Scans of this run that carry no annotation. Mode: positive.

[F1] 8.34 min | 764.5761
m/z 102.098 / 100; 101.041 / 40; 104.078 / 12; 103.102 / 7; 198.955 / 6; 551.330 / 4; 102.045 / 3; 496.264 / 3; 607.390 / 2.

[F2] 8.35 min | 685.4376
m/z 685.437 / 100.

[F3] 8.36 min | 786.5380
m/z 124.060 / 100; 551.327 / 46; 495.261 / 36; 607.391 / 35; 663.454 / 29; 608.396 / 20; 552.331 / 18; 664.458 / 16; 496.264 / 15; 105.041 / 12.

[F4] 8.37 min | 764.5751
m/z 102.098 / 100; 101.041 / 52; 104.078 / 10; 103.101 / 7; 198.956 / 7; 551.329 / 6; 607.389 / 6; 495.261 / 5; 663.456 / 3; 100.082 / 2.

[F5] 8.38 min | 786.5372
m/z 124.060 / 100; 551.327 / 42; 607.392 / 40; 495.263 / 31; 663.454 / 25; 552.329 / 19; 608.393 / 18; 496.265 / 15; 664.457 / 12; 122.069 / 8.

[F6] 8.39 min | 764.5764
m/z 102.098 / 100; 101.041 / 40; 104.077 / 13; 103.102 / 8; 198.956 / 6; 551.325 / 4; 102.043 / 3; 607.386 / 2.

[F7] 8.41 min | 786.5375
m/z 124.060 / 100; 607.392 / 48; 551.327 / 48; 495.263 / 32; 663.456 / 25; 552.332 / 22; 608.393 / 18; 496.266 / 14; 664.458 / 14; 125.064 / 10.

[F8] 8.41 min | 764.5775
m/z 102.098 / 100; 101.042 / 34; 104.078 / 12; 103.101 / 7; 551.332 / 3; 198.955 / 3; 607.392 / 3; 495.267 / 2; 663.455 / 2.

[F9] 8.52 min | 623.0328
m/z 540.006 / 100; 623.036 / 95; 477.986 / 34; 558.018 / 30; 393.964 / 28; 455.981 / 26; 475.989 / 20; 415.967 / 17; 413.976 / 14; 351.950 / 12.

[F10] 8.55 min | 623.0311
m/z 623.032 / 100; 540.004 / 79; 477.987 / 33; 558.015 / 29; 393.966 / 29; 475.991 / 22; 415.967 / 20; 455.980 / 16; 413.971 / 9; 620.407 / 9.

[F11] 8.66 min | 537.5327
m/z 282.267 / 100; 283.268 / 21; 281.281 / 17; 299.294 / 12; 256.252 / 5; 311.281 / 4; 300.301 / 4; 158.941 / 3; 535.281 / 3; 90.945 / 3.

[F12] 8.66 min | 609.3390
m/z 609.340 / 100; 283.251 / 31; 607.326 / 28; 255.215 / 15; 226.934 / 6; 90.945 / 6; 311.281 / 6; 606.420 / 5; 284.250 / 4; 175.009 / 4.

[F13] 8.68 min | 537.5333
m/z 282.267 / 100; 283.270 / 24; 299.294 / 17; 281.282 / 15; 300.296 / 4; 284.271 / 3; 310.302 / 2.

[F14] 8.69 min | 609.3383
m/z 609.340 / 100; 283.252 / 22; 607.321 / 16; 255.217 / 6; 282.266 / 6; 284.254 / 4; 607.413 / 3; 281.292 / 3; 312.282 / 3; 226.935 / 3.

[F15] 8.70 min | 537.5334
m/z 282.267 / 100; 283.269 / 24; 281.284 / 14; 299.293 / 13; 300.298 / 5; 284.276 / 4.

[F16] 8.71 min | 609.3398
m/z 609.340 / 100; 283.251 / 31; 607.322 / 26; 311.289 / 12; 284.253 / 8; 282.267 / 7; 606.387 / 7; 255.215 / 6; 607.516 / 5; 256.221 / 4.

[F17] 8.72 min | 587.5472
m/z 587.549 / 100; 585.531 / 31; 281.283 / 5; 585.413 / 5; 584.273 / 4; 282.269 / 4; 311.283 / 4; 90.946 / 4; 132.961 / 4; 310.298 / 4.

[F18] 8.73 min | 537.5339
m/z 282.267 / 100; 283.270 / 22; 299.294 / 19; 281.283 / 16; 300.298 / 3; 284.276 / 2; 256.252 / 2.

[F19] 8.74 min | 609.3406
m/z 609.339 / 100; 283.252 / 32; 607.326 / 24; 282.268 / 11; 255.216 / 8; 132.961 / 7; 158.944 / 6; 607.267 / 6; 311.286 / 5; 606.374 / 4.

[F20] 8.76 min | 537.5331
m/z 282.267 / 100; 283.270 / 17; 299.294 / 12; 281.282 / 12; 300.297 / 5; 284.274 / 3; 535.326 / 3; 311.284 / 3; 254.236 / 2; 158.942 / 2.

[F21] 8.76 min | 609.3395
m/z 609.339 / 100; 283.250 / 34; 607.324 / 22; 282.264 / 9; 607.531 / 8; 607.390 / 6; 255.216 / 5; 284.254 / 5; 606.392 / 4; 90.947 / 4.

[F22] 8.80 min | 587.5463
m/z 587.547 / 100; 585.528 / 24; 158.942 / 7; 283.248 / 6; 585.460 / 5; 309.321 / 4; 123.012 / 4; 519.187 / 3; 585.407 / 3.

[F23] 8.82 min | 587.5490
m/z 587.549 / 100; 585.529 / 41; 585.443 / 9; 309.314 / 7; 584.285 / 4; 585.403 / 4; 283.105 / 4; 311.289 / 4; 247.031 / 3; 184.867 / 3.

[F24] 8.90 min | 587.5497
m/z 587.548 / 100; 585.534 / 22; 585.457 / 6; 158.941 / 5; 585.395 / 4; 107.939 / 4; 584.327 / 3; 585.273 / 3.

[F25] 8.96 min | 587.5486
m/z 587.547 / 100; 585.534 / 14; 585.460 / 6; 216.906 / 5; 184.871 / 4; 309.311 / 4; 315.180 / 4; 64.941 / 3; 176.990 / 3; 584.277 / 3.

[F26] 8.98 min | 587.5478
m/z 587.550 / 100; 585.531 / 19; 585.435 / 7; 123.015 / 5; 184.961 / 5; 584.373 / 5; 158.940 / 4; 223.082 / 4; 226.936 / 4; 281.293 / 4.

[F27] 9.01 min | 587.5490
m/z 587.546 / 100; 585.533 / 13; 310.301 / 13; 584.520 / 8; 585.401 / 6; 283.247 / 5; 375.175 / 5; 158.944 / 5.

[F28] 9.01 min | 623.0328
m/z 540.002 / 100; 623.034 / 88; 477.983 / 44; 558.017 / 40; 475.991 / 30; 393.967 / 26; 415.969 / 26; 455.979 / 21; 413.969 / 20; 158.940 / 14.

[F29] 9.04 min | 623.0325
m/z 540.001 / 100; 623.033 / 76; 558.014 / 40; 477.984 / 38; 475.990 / 37; 415.967 / 24; 413.970 / 21; 393.964 / 21; 455.982 / 17; 331.946 / 15.

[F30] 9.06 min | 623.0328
m/z 540.003 / 100; 623.030 / 96; 477.983 / 35; 558.015 / 35; 393.963 / 32; 475.990 / 24; 331.946 / 16; 351.953 / 15; 455.981 / 14; 415.969 / 12.

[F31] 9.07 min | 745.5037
m/z 194.983 / 100; 745.501 / 18; 551.502 / 16; 552.507 / 6; 226.933 / 5; 743.669 / 4; 196.985 / 4; 200.935 / 3; 573.482 / 3; 195.990 / 3.

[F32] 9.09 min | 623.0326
m/z 623.030 / 100; 540.004 / 78; 558.012 / 37; 477.986 / 32; 393.965 / 22; 455.982 / 21; 415.967 / 17; 413.968 / 15; 475.993 / 13; 331.946 / 10.

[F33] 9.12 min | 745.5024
m/z 194.983 / 100; 551.501 / 22; 745.495 / 12; 552.502 / 8; 195.988 / 7; 158.940 / 4; 574.486 / 4; 85.069 / 4; 216.906 / 3; 573.482 / 3.

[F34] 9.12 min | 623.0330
m/z 540.002 / 100; 623.033 / 92; 558.016 / 42; 477.984 / 28; 393.965 / 26; 415.967 / 18; 455.983 / 16; 475.990 / 15; 331.945 / 9; 395.956 / 8.

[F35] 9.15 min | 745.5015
m/z 194.984 / 100; 551.502 / 19; 745.501 / 16; 552.511 / 7; 226.933 / 6; 573.481 / 4; 195.989 / 4; 123.090 / 4; 158.943 / 3; 200.934 / 2.

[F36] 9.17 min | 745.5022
m/z 194.983 / 100; 551.498 / 17; 745.501 / 17; 552.506 / 8; 573.481 / 7; 195.984 / 3; 200.933 / 3; 336.916 / 3; 95.055 / 3; 226.934 / 3.

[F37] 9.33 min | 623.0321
m/z 540.006 / 100; 623.031 / 71; 477.986 / 48; 558.015 / 40; 475.990 / 29; 393.964 / 27; 455.985 / 27; 331.943 / 18; 415.965 / 18; 413.973 / 15.

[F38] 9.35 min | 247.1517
m/z 124.060 / 100; 148.063 / 26; 107.032 / 11; 165.091 / 7; 125.061 / 4; 83.028 / 4; 189.094 / 2; 120.053 / 2; 154.050 / 2.

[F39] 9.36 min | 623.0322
m/z 623.032 / 100; 540.004 / 98; 477.986 / 38; 558.014 / 36; 393.963 / 25; 413.970 / 21; 415.967 / 20; 475.990 / 20; 455.983 / 19; 351.951 / 14.

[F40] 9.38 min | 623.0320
m/z 540.004 / 100; 623.031 / 84; 558.015 / 38; 477.985 / 34; 393.961 / 28; 455.983 / 23; 475.989 / 23; 415.966 / 17; 413.970 / 14; 331.943 / 13.

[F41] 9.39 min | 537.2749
m/z 263.126 / 100; 129.076 / 38; 226.139 / 27; 70.031 / 24; 169.112 / 23; 136.050 / 21; 389.180 / 19; 326.160 / 17; 245.114 / 16; 264.127 / 16.

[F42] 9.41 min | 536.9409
m/z 263.125 / 100; 169.112 / 41; 70.031 / 35; 129.076 / 33; 226.140 / 21; 84.049 / 18; 120.053 / 15; 245.113 / 15; 181.076 / 14; 326.164 / 14.

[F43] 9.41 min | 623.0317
m/z 540.004 / 100; 623.031 / 84; 477.984 / 33; 558.014 / 31; 475.989 / 29; 393.963 / 26; 455.982 / 22; 413.972 / 17; 331.944 / 14; 415.966 / 13.

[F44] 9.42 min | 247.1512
m/z 124.061 / 100; 120.054 / 26; 148.064 / 25; 107.031 / 14; 70.030 / 11; 98.029 / 10; 154.049 / 10; 165.089 / 10; 168.962 / 7; 189.094 / 7.

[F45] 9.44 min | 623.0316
m/z 540.003 / 100; 623.032 / 83; 477.985 / 40; 558.015 / 37; 475.989 / 24; 393.963 / 23; 455.983 / 21; 331.944 / 18; 413.969 / 17; 415.965 / 11.

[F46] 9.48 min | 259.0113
m/z 130.976 / 100; 148.988 / 75; 167.001 / 53; 98.945 / 17; 112.963 / 12; 184.968 / 9; 185.013 / 8; 150.945 / 7; 166.956 / 7; 118.974 / 7.

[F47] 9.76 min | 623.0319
m/z 540.004 / 100; 623.031 / 79; 477.986 / 44; 558.014 / 36; 393.963 / 27; 475.988 / 27; 455.983 / 22; 413.971 / 19; 415.966 / 16; 331.944 / 15.

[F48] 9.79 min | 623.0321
m/z 540.004 / 100; 623.031 / 80; 477.984 / 37; 558.015 / 32; 393.963 / 25; 475.989 / 24; 455.983 / 22; 413.970 / 15; 415.966 / 15; 331.943 / 15.

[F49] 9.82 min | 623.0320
m/z 540.004 / 100; 623.032 / 83; 477.985 / 38; 558.014 / 36; 393.963 / 27; 475.990 / 24; 455.983 / 22; 413.971 / 16; 415.967 / 16; 331.944 / 15.

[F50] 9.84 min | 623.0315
m/z 540.004 / 100; 623.031 / 83; 477.984 / 40; 558.014 / 32; 393.963 / 26; 475.989 / 22; 455.983 / 20; 413.970 / 17; 415.966 / 16; 331.944 / 14.

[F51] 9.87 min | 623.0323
m/z 540.004 / 100; 623.032 / 82; 477.985 / 41; 558.014 / 34; 393.964 / 25; 475.990 / 25; 455.982 / 21; 331.944 / 16; 413.971 / 15; 415.966 / 15.

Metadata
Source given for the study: Skin microbe isolates
Mass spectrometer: impact HD
Extract: SPE HLB, 100% MeOH elution
Medium: TSB
Material: culture extract of skin isolate
Setting: human skin isolate
Study: Human Skin Microbiome Isolates
Tags: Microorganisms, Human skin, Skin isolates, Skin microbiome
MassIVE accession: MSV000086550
